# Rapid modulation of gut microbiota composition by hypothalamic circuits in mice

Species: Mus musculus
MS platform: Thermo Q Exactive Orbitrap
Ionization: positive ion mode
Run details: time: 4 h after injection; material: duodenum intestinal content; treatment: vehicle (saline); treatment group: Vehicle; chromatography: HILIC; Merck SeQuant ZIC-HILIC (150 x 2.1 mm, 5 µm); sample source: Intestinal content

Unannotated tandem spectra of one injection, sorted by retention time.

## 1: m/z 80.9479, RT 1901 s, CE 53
> 50 % | 54.034,53.998

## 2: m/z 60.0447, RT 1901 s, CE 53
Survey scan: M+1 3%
> 50 % | 51.547

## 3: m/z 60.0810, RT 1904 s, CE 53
> 50 % | 60.081
5–20 % | 60.045

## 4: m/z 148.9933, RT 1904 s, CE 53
> 50 % | 92.004,144.942,88.680,90.263,53.513,50.691

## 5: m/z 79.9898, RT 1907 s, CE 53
> 50 % | 55.076,75.398,73.089,67.151

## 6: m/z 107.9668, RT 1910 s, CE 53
> 50 % | 63.000
20–50 % | 88.986

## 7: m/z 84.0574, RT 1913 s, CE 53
> 50 % | 56.050
20–50 % | 56.042,71.934

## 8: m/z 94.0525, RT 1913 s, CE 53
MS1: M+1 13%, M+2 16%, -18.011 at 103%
> 50 % | 94.053,52.019
20–50 % | 67.042,91.117

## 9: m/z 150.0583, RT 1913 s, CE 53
> 50 % | 56.050,61.011
20–50 % | 104.053

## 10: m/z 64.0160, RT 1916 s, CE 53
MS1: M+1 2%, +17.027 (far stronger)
> 50 % | 64.018

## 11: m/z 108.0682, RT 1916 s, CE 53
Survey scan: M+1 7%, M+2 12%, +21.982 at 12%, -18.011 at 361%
> 50 % | 63.000
20–50 % | 87.075

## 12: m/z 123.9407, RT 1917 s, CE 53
> 50 % | 77.091
20–50 % | 95.049,70.043
